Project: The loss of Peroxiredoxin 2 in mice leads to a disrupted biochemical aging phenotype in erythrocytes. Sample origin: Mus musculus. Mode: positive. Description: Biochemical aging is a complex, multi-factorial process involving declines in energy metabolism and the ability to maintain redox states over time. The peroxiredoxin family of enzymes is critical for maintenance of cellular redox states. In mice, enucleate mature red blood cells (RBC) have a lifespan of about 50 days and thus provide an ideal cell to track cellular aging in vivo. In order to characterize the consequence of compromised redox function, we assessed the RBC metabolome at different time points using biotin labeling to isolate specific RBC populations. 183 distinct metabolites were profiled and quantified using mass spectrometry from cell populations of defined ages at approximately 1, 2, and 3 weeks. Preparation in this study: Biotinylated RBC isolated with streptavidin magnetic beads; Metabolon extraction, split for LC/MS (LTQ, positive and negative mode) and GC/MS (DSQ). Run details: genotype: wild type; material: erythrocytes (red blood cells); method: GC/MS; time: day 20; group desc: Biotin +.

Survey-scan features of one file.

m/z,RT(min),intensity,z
120.1,10.61,1.1e5,-
56.2,10.61,1.0e5,-
134.1,10.61,9.5e4,-
69.1,10.61,9.2e4,-
119.1,10.61,9.2e4,-
70.1,10.61,8.8e4,-
115.1,10.61,8.5e4,-
85.1,10.61,8.0e4,-
132.3,10.61,6.5e4,-
106.2,10.61,5.9e4,-
77.0,10.61,1.6e5,-
117.2,10.61,8.4e4,-
193.2,10.61,5.9e4,-
245.4,10.61,5.9e4,-
208.9,10.63,6.2e4,-
205.3,10.63,6.4e4,-
129.2,10.63,6.3e4,-
204.2,10.64,1.9e5,-
189.2,10.64,1.5e5,-
72.3,10.64,8.9e4,-
133.0,10.64,8.6e4,-
217.1,10.64,8.3e4,-
116.3,10.64,5.9e4,-
281.2,10.64,1.1e5,-
190.2,10.64,7.7e4,-
149.1,10.64,6.3e4,-
148.3,10.65,6.5e4,-
206.8,10.66,2.6e5,-
208.3,10.68,8.9e4,-
153.9,10.71,2.6e5,-
254.2,10.71,7.6e4,-
96.1,10.72,7.4e4,-
154.2,10.72,2.5e5,-
100.1,10.73,2.4e5,-
218.2,10.73,1.2e5,-
148.2,10.73,1.2e5,-
202.2,10.73,1.0e5,-
69.0,10.73,9.9e4,-
172.5,10.73,8.8e4,-
55.0,10.73,8.5e4,-
190.7,10.73,7.2e4,-
117.1,10.73,6.1e4,-
186.2,10.73,6.0e4,-
72.0,10.73,2.2e5,-
59.1,10.73,2.2e5,-
146.2,10.73,2.0e5,-
173.3,10.73,1.9e5,-
86.1,10.73,1.8e5,-
200.3,10.73,1.7e5,-
228.2,10.73,1.6e5,-
316.4,10.73,1.3e5,-
155.1,10.73,1.3e5,-
130.2,10.73,1.1e5,-
88.1,10.73,1.1e5,-
77.1,10.73,1.1e5,-
129.2,10.73,1.0e5,-
102.0,10.73,9.9e4,-
132.0,10.73,9.7e4,-
214.2,10.73,9.4e4,-
131.1,10.73,9.1e4,-
229.4,10.73,8.9e4,-
57.1,10.73,8.1e4,-
71.1,10.73,8.1e4,-
315.4,10.73,7.4e4,-
85.1,10.73,7.3e4,-
149.1,10.73,7.2e4,-
329.1,10.73,7.0e4,-
203.1,10.73,6.8e4,-
112.1,10.73,6.7e4,-
140.1,10.73,6.6e4,-
81.8,10.73,6.4e4,-
187.1,10.73,6.2e4,-
126.0,10.73,6.0e4,-
115.0,10.73,5.9e4,-
133.1,10.74,8.8e4,-
130.7,10.74,7.2e4,-
87.4,10.74,6.0e4,-
145.3,10.74,5.9e4,-
206.4,10.75,1.0e5,-
209.1,10.76,8.5e4,-
299.1,10.76,8.0e4,-
281.2,10.77,1.3e5,-
282.3,10.77,6.1e4,-
191.2,10.77,1.3e5,-
204.2,10.77,6.2e4,-
133.0,10.78,8.1e4,-
72.4,10.78,1.2e5,-
208.1,10.79,1.7e5,-
117.1,10.79,8.4e4,-
96.1,10.80,9.0e4,-
146.3,10.80,7.9e4,-
148.1,10.80,9.2e4,-
95.7,10.80,6.5e4,-
68.9,10.83,6.1e4,-
282.1,10.83,6.2e4,-
74.6,10.85,9.9e4,-
267.0,10.85,7.9e4,-
190.9,10.85,7.1e4,-
193.1,10.87,6.3e4,-
117.1,10.88,7.0e4,-
299.3,10.88,1.0e5,-
72.2,10.89,6.4e4,-
74.6,10.90,6.3e4,-
96.1,10.90,1.0e5,-
206.6,10.91,1.6e5,-
56.2,10.92,6.0e4,-
205.4,10.93,6.9e4,-
148.5,10.93,6.2e4,-
74.2,10.95,8.1e4,-
149.1,10.96,1.6e5,1
145.8,10.98,6.3e4,-
190.2,10.99,2.3e5,-
208.1,10.99,1.4e5,-
131.1,10.99,1.2e5,-
200.7,10.99,8.7e4,-
145.4,10.99,6.5e4,-
220.5,10.99,6.0e4,-
133.1,10.99,2.3e5,-
201.4,10.99,2.0e5,-
202.4,10.99,1.8e5,-
103.1,10.99,1.8e5,-
117.0,10.99,1.6e5,1
219.2,10.99,1.5e5,-
305.2,10.99,1.4e5,-
231.2,10.99,1.3e5,1
143.2,10.99,8.7e4,-
221.1,10.99,6.6e4,-
129.1,11.00,2.6e5,-
72.0,11.00,2.5e5,-
146.3,11.00,1.4e5,-
132.4,11.00,1.1e5,-
216.0,11.00,1.1e5,-
72.7,11.00,1.5e5,-
280.8,11.00,6.2e4,-
205.2,11.04,8.7e4,-
204.1,11.05,2.4e5,-
208.2,11.05,1.5e5,-
190.8,11.05,1.1e5,-
205.7,11.05,7.6e4,-
209.2,11.06,6.8e4,-
282.2,11.07,7.0e4,-
206.6,11.07,1.7e5,-
96.2,11.07,7.5e4,-
77.1,11.08,7.6e4,-
299.0,11.11,6.0e4,-
149.2,11.12,7.0e4,-
72.6,11.14,7.8e4,-
206.5,11.15,1.6e5,-
148.0,11.15,7.1e4,-
74.5,11.17,7.7e4,-
149.2,11.18,6.1e4,-
206.3,11.19,1.1e5,-
191.2,11.20,8.0e4,-
205.4,11.20,8.3e4,-
209.1,11.23,9.9e4,-
146.3,11.23,7.3e4,-
73.3,11.24,1.4e5,-
191.2,11.25,8.3e4,-
95.7,11.25,6.9e4,-
133.1,11.25,7.7e4,-
320.2,11.25,8.3e4,-
190.5,11.26,6.7e4,-
146.4,11.27,8.7e4,-
132.9,11.29,8.3e4,-
205.4,11.33,6.2e4,-
312.7,11.35,1.7e5,-
115.6,11.35,1.5e5,-
206.2,11.35,8.3e4,-
299.2,11.35,1.2e5,1
285.0,11.35,8.9e4,-
115.1,11.35,8.9e4,-
97.1,11.35,8.6e4,-
96.1,11.35,6.9e4,-
357.2,11.35,6.5e4,-
149.1,11.35,6.1e4,-
72.0,11.36,2.5e5,-
69.1,11.36,2.3e5,-
57.2,11.36,2.2e5,-
146.1,11.36,1.7e5,-
201.1,11.36,1.5e5,-
133.1,11.36,1.4e5,-
56.1,11.36,1.2e5,-
311.9,11.36,1.0e5,-
83.3,11.36,9.6e4,-
81.0,11.36,8.5e4,-
269.2,11.36,8.2e4,1
267.1,11.36,8.1e4,1
310.9,11.36,8.0e4,-
67.2,11.36,7.6e4,-
61.1,11.36,7.3e4,-
185.1,11.36,6.6e4,-
143.0,11.36,6.4e4,-
58.2,11.36,6.2e4,-
59.0,11.36,6.2e4,-
72.2,11.36,2.1e5,-
71.1,11.36,9.5e4,-
76.5,11.36,6.8e4,-
209.1,11.40,1.1e5,-
204.2,11.40,8.8e4,-
96.1,11.41,8.2e4,-
221.3,11.41,6.3e4,1
146.8,11.43,2.3e5,-
133.2,11.43,8.3e4,-
206.3,11.44,1.3e5,-
145.6,11.45,6.3e4,-
221.1,11.46,6.6e4,-
74.2,11.47,1.1e5,-
299.2,11.51,9.9e4,-
93.1,11.51,7.3e4,-
132.9,11.51,7.2e4,-
95.2,11.51,6.7e4,-
318.2,11.54,1.6e5,-
306.3,11.54,1.2e5,-
192.1,11.54,8.5e4,-
148.1,11.54,8.0e4,-
280.8,11.54,6.3e4,-
204.1,11.54,1.1e5,-
72.4,11.54,1.1e5,-
103.0,11.54,6.0e4,-
193.1,11.55,6.1e4,-
316.0,11.55,6.7e4,-
315.2,11.56,8.3e4,-
314.4,11.56,6.0e4,-
281.1,11.56,9.7e4,-
146.2,11.57,9.2e4,-
205.3,11.57,2.1e5,-
189.1,11.57,1.6e5,-
319.2,11.57,1.0e5,-
206.1,11.57,9.8e4,-
129.1,11.57,8.1e4,-
188.3,11.57,6.1e4,-
72.0,11.58,8.7e4,-
221.2,11.58,7.9e4,-
192.2,11.58,6.8e4,-
103.0,11.58,6.8e4,-
190.6,11.58,6.7e4,-
72.6,11.59,1.5e5,-
119.2,11.61,1.9e5,-
70.1,11.61,9.8e4,-
104.1,11.62,2.5e5,-
77.1,11.62,2.2e5,-
89.6,11.62,2.2e5,-
69.1,11.62,2.0e5,-
132.1,11.62,1.9e5,-
106.1,11.62,1.1e5,-
54.1,11.62,9.0e4,-
78.8,11.62,8.9e4,-
82.9,11.62,8.2e4,-
117.1,11.62,8.0e4,-
129.2,11.62,7.1e4,-
80.2,11.62,6.4e4,-
120.2,11.62,6.3e4,-
230.1,11.62,6.1e4,-
299.2,11.62,1.7e5,1
56.1,11.62,1.5e5,-
103.1,11.62,1.4e5,-
65.1,11.62,1.4e5,-
85.2,11.62,1.4e5,-
148.1,11.62,9.9e4,-
117.2,11.62,9.3e4,-
96.2,11.62,9.1e4,-
79.2,11.62,8.5e4,-
74.1,11.62,8.5e4,-
217.1,11.63,1.8e5,-
315.2,11.63,1.3e5,-
66.2,11.63,7.6e4,-
218.1,11.63,5.9e4,-
357.2,11.63,9.6e4,1
72.0,11.65,6.3e4,-
209.1,11.67,1.0e5,-
132.7,11.67,5.9e4,-
72.6,11.69,1.4e5,-
281.1,11.71,1.2e5,-
76.8,11.71,7.4e4,-
146.3,11.72,1.1e5,-
72.3,11.72,7.5e4,-
299.0,11.74,1.5e5,-
133.0,11.74,1.1e5,-
74.3,11.76,1.2e5,-
209.2,11.76,1.2e5,-
208.6,11.77,8.6e4,-
190.8,11.78,6.8e4,-
206.5,11.79,2.0e5,-
146.6,11.79,1.9e5,-
96.0,11.80,7.7e4,-
93.0,11.81,8.0e4,1
69.0,11.81,6.4e4,-
70.7,11.81,6.0e4,-
191.1,11.82,1.3e5,-
327.4,11.82,1.2e5,1
74.6,11.84,9.9e4,-
146.8,11.85,2.0e5,-
95.6,11.85,6.2e4,-
282.1,11.86,6.1e4,-
96.2,11.88,7.4e4,-
132.5,11.88,6.6e4,-
191.2,11.88,6.7e4,-
133.2,11.88,6.6e4,-
76.8,11.90,5.9e4,-
211.2,11.92,2.5e5,-
341.1,11.92,1.0e5,-
227.1,11.92,8.2e4,-
315.2,11.93,1.9e5,-
387.2,11.93,1.5e5,-
133.0,11.93,1.1e5,-
314.2,11.93,1.0e5,-
225.2,11.93,9.9e4,-
369.1,11.93,8.2e4,1
193.2,11.93,6.2e4,-
243.1,11.93,6.1e4,-
72.5,11.93,2.6e5,-
227.3,11.93,6.4e4,-
281.1,11.93,9.9e4,-
191.0,11.94,1.0e5,-
96.5,11.94,6.0e4,-
57.1,11.95,8.6e4,-
149.1,12.00,8.9e4,-
317.3,12.00,1.0e5,-
283.1,12.00,6.7e4,-
192.2,12.00,6.4e4,-
342.2,12.01,1.8e5,-
281.1,12.01,1.3e5,-
305.3,12.01,8.9e4,-
190.7,12.01,7.1e4,-
341.1,12.01,6.6e4,-
193.1,12.01,6.4e4,-
244.3,12.01,6.3e4,-
205.5,12.01,6.2e4,-
316.3,12.01,6.2e4,-
297.4,12.01,6.1e4,-
398.3,12.01,5.9e4,-
148.1,12.01,1.5e5,-
191.2,12.01,1.4e5,-
243.1,12.01,1.2e5,-
228.1,12.01,1.0e5,-
343.3,12.01,1.0e5,-
369.1,12.01,9.8e4,-
133.2,12.01,9.6e4,-
242.3,12.01,9.3e4,-
146.0,12.01,9.1e4,-
221.2,12.01,8.8e4,1
212.1,12.01,8.8e4,-
225.3,12.01,8.8e4,1
217.1,12.01,7.9e4,-
422.2,12.01,7.7e4,-
298.4,12.01,7.5e4,-
77.3,12.01,6.6e4,-
156.0,12.01,6.6e4,-
255.2,12.01,6.1e4,-
315.2,12.02,1.1e5,-
146.4,12.02,8.4e4,-
271.2,12.02,7.8e4,-
204.2,12.02,7.4e4,-
189.2,12.02,5.9e4,-
132.7,12.02,7.4e4,-
66.2,12.03,6.1e4,-
82.2,12.04,9.1e4,-
110.0,12.04,7.7e4,-
121.3,12.04,7.6e4,-
135.0,12.04,6.4e4,1
67.1,12.04,1.7e5,-
81.2,12.04,1.6e5,-
77.0,12.04,9.6e4,-
54.2,12.04,9.5e4,-
93.1,12.04,9.1e4,-
337.6,12.04,7.5e4,-
68.2,12.04,6.0e4,-
96.8,12.05,6.9e4,-
339.4,12.05,1.6e5,-
131.0,12.06,1.3e5,-
144.9,12.06,1.2e5,-
340.3,12.06,1.0e5,1
145.9,12.06,8.7e4,-
57.2,12.06,8.0e4,-
97.2,12.06,7.3e4,-
70.1,12.06,6.7e4,-
55.1,12.06,2.3e5,-
95.2,12.06,1.8e5,-
145.2,12.06,1.4e5,-
96.1,12.06,1.2e5,-
133.2,12.06,1.0e5,-
69.1,12.06,9.3e4,-
206.2,12.06,9.1e4,-
132.1,12.06,8.8e4,-
76.1,12.06,7.8e4,-
83.0,12.06,7.2e4,-
118.1,12.06,7.2e4,-
128.3,12.06,6.5e4,-
135.2,12.06,6.2e4,-
84.1,12.07,1.0e5,-
116.2,12.07,6.3e4,-
71.9,12.07,6.7e4,-
208.2,12.08,1.8e5,-
193.1,12.08,6.1e4,-
117.2,12.10,8.5e4,-
69.1,12.10,7.0e4,-
146.1,12.10,6.5e4,-
209.2,12.12,8.4e4,-
148.1,12.14,8.2e4,-
132.8,12.14,6.8e4,-
